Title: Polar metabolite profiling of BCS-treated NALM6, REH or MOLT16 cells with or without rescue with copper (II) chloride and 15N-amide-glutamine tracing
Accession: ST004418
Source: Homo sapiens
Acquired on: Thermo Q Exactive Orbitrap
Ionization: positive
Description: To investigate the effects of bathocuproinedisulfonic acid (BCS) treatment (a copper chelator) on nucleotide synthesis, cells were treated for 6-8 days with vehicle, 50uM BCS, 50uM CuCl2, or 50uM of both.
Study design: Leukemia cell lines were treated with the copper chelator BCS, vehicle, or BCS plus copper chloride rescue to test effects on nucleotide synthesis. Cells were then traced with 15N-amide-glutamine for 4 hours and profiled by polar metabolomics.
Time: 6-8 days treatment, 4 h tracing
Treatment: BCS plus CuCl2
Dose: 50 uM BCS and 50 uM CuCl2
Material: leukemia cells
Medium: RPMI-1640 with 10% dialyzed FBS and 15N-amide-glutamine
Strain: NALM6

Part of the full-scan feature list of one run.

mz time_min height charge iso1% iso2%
79.841 1.80 1.9e5 - - -
82.955 1.80 1.8e5 - - -
406.998 1.80 1.8e5 - - -
89.841 1.80 1.8e5 - - -
765.519 1.80 1.7e5 - - -
764.552 1.80 1.7e5 - - -
444.032 1.80 1.7e5 - - -
728.519 1.80 1.6e5 - - -
89.618 1.80 1.6e5 - - -
884.607 1.80 1.6e5 - - -
87.734 1.80 1.5e5 - - -
401.340 1.80 1.5e5 - - -
690.501 1.80 1.4e5 - - -
92.509 1.80 1.4e5 - - -
92.733 1.80 1.2e5 - - -
184.074 1.82 7.9e5 - - -
748.520 1.82 7.7e5 - - -
813.678 1.82 7.3e5 1 58 -
435.315 1.82 6.5e5 - - -
794.563 1.82 6.1e5 1 53 -
792.549 1.82 6.0e5 1 49 -
818.601 1.82 5.3e5 1 46 -
742.534 1.82 3.8e5 1 47 -
742.571 1.82 3.5e5 1 55 -
664.458 1.82 3.4e5 - - -
84.396 1.82 3.3e5 - - -
811.663 1.82 3.3e5 - - -
421.317 1.82 3.1e5 - - -
466.174 1.82 3.0e5 - - -
84.619 1.82 2.7e5 - - -
310.309 1.82 2.7e5 - - -
689.553 1.82 2.5e5 - - -
700.567 1.82 2.5e5 - - -
81.618 1.82 2.5e5 - - -
576.409 1.82 2.3e5 - - -
731.603 1.82 2.3e5 - - -
824.612 1.82 2.2e5 - - -
392.253 1.82 2.2e5 - - -
764.517 1.82 2.1e5 - - -
125.000 1.82 2.1e5 - - -
690.537 1.82 1.9e5 - - -
822.596 1.82 1.9e5 - - -
139.087 1.82 1.9e5 - - -
123.067 1.82 1.8e5 - - -
787.659 1.82 1.7e5 - - -
684.197 1.82 1.6e5 - - -
612.552 1.82 1.6e5 - - -
532.385 1.82 1.6e5 - - -
820.580 1.82 1.5e5 - - -
141.077 1.82 1.5e5 - - -
520.509 1.82 1.5e5 - - -
457.303 1.82 1.5e5 - - -
738.540 1.82 1.4e5 - - -
351.242 1.82 1.4e5 - - -
82.951 1.82 1.3e5 - - -
312.325 1.82 1.3e5 - - -
217.119 1.82 1.3e5 - - -
197.104 1.82 1.3e5 - - -
778.532 1.82 1.2e5 - - -
85.174 1.82 1.2e5 - - -
449.148 1.82 1.1e5 - - -
209.103 1.82 1.1e5 - - -
85.505 1.82 1.1e5 - - -
692.553 1.85 2.7e5 1 45 -
352.159 1.87 4.3e5 - - -
680.517 1.87 4.2e5 - - -
327.007 1.87 3.6e5 - - -
295.189 1.87 3.2e5 - - -
89.953 1.87 2.3e5 - - -
209.117 1.87 2.1e5 - - -
354.335 1.87 1.8e5 - - -
85.394 1.87 1.7e5 - - -
193.123 1.87 1.7e5 - - -
740.554 1.87 1.5e5 - - -
781.587 1.87 1.3e5 - - -
387.192 1.87 1.2e5 - - -
343.152 1.90 7.3e5 1 23 -
282.278 1.90 7.0e5 - - -
360.179 1.90 6.0e5 1 28 -
280.262 1.90 4.4e5 - - -
443.039 1.90 3.9e5 - - -
78.174 1.90 3.8e5 - - -
675.537 1.90 3.5e5 - - -
329.004 1.90 3.2e5 - - -
441.125 1.90 2.7e5 - - -
485.358 1.90 2.7e5 - - -
650.436 1.90 2.5e5 - - -
530.288 1.90 2.3e5 - - -
732.578 1.90 2.0e5 - - -
729.587 1.90 1.8e5 - - -
313.142 1.90 1.8e5 - - -
255.122 1.90 1.7e5 - - -
782.595 1.90 1.7e5 - - -
269.210 1.90 1.5e5 - - -
293.174 1.90 1.5e5 - - -
291.252 1.90 1.5e5 - - -
433.329 1.90 1.4e5 - - -
294.226 1.90 1.4e5 - - -
78.286 1.90 1.3e5 - - -
77.038 1.90 1.3e5 - - -
